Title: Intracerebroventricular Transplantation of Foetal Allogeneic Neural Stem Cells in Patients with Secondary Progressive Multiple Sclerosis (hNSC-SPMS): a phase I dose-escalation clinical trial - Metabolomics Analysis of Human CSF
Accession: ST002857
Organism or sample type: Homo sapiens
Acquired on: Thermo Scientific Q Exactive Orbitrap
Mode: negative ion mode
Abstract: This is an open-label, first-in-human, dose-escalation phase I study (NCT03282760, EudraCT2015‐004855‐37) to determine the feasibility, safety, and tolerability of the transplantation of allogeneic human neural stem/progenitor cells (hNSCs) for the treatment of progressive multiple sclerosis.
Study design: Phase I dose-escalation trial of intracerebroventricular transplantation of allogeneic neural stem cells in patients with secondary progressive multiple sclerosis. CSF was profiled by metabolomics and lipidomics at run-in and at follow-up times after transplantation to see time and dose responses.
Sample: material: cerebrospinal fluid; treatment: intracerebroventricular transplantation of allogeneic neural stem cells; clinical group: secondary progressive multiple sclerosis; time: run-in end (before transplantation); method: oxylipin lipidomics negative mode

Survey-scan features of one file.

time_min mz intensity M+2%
2.28 187.9412 2.7e4 -
2.29 171.1019 3.0e5 -
2.29 235.9444 1.2e5 -
2.29 257.1034 4.8e4 -
2.29 104.9267 2.5e4 -
2.30 207.9308 9.1e4 -
2.30 239.0902 4.0e4 -
2.30 149.0599 2.4e4 -
2.30 331.2242 9.9e4 -
2.30 182.9207 2.5e4 -
2.31 290.9406 2.8e4 -
2.31 556.0568 2.7e4 -
2.31 385.9638 1.6e5 66
2.31 395.9923 9.7e4 -
2.31 364.0217 6.8e4 -
2.31 185.0817 5.7e4 -
2.31 323.0545 4.1e4 -
2.31 243.0879 3.5e4 -
2.31 171.0193 3.4e4 -
2.31 480.0586 3.3e4 -
2.31 305.0885 3.0e4 -
2.31 216.9664 2.6e4 -
2.32 361.0236 1.7e5 22
2.32 406.0211 1.5e5 -
2.32 301.0061 1.5e5 -
2.32 506.0372 9.0e4 -
2.32 150.9878 7.0e4 -
2.32 576.1162 6.9e4 -
2.32 350.9947 6.5e4 -
2.32 351.1306 6.0e4 -
2.32 405.1922 6.0e4 -
2.32 404.0418 4.8e4 -
2.32 341.0649 4.6e4 -
2.32 259.0829 4.3e4 -
2.32 423.9371 4.1e4 -
2.32 397.9888 3.8e4 -
2.32 612.0931 3.5e4 -
2.32 192.0661 3.4e4 -
2.32 429.0111 3.4e4 -
2.32 421.9403 3.2e4 -
2.32 352.9918 3.2e4 -
2.32 377.0678 3.1e4 -
2.32 329.0738 3.1e4 -
2.32 283.1556 2.6e4 -
2.32 487.1831 2.6e4 -
2.32 452.0453 2.5e4 -
2.32 528.0194 2.5e4 -
2.32 303.0033 2.4e4 -
2.32 378.0260 2.3e4 -
2.32 353.9928 2.2e4 -
2.33 303.1455 4.3e4 -
2.33 353.0140 3.1e4 -
2.33 351.0686 3.0e4 -
2.33 474.0088 2.6e4 -
2.33 282.9952 2.4e4 -
2.33 300.0256 7.6e4 -
2.33 301.0236 7.2e4 -
2.33 145.0861 6.6e4 -
2.33 302.0055 3.3e4 -
2.33 269.1398 2.6e4 -
2.34 257.1397 5.7e4 -
2.34 231.9675 3.1e4 -
2.34 389.1823 2.5e4 -
2.34 261.5383 2.4e4 -
2.34 145.9662 2.3e4 -
2.34 260.6562 2.2e4 -
2.35 134.8936 6.3e4 -
2.36 273.1349 3.4e4 -
2.37 407.2080 1.8e5 -
2.37 183.0041 1.4e5 -
2.38 526.3502 3.1e4 -
2.39 245.1396 3.8e4 -
2.39 339.9197 3.5e4 -
2.39 305.1146 3.1e4 -
2.39 598.0075 2.4e4 -
2.40 411.1583 2.1e5 31
2.40 428.0929 4.3e4 -
2.40 465.2131 2.5e4 -
2.41 263.0088 2.6e4 -
2.41 270.1716 2.2e4 -
2.41 201.1128 1.8e5 -
2.41 446.0853 4.0e4 -
2.41 459.9993 3.9e4 -
2.41 154.9953 3.0e4 -
2.42 375.9329 2.4e5 49
2.42 340.9640 1.9e5 17
2.42 385.9619 1.7e5 -
2.42 242.0377 1.6e5 -
2.42 357.0081 1.4e5 -
2.42 243.0358 1.3e5 -
2.42 185.1177 1.3e5 -
2.42 291.0162 1.2e5 -
2.42 277.0159 1.2e5 -
2.42 331.0090 9.3e4 -
2.42 223.3754 8.9e4 -
2.42 485.9780 8.6e4 -
2.42 330.9356 8.4e4 -
2.42 383.9825 8.0e4 -
2.42 329.9274 7.5e4 -
2.42 369.8977 6.7e4 -
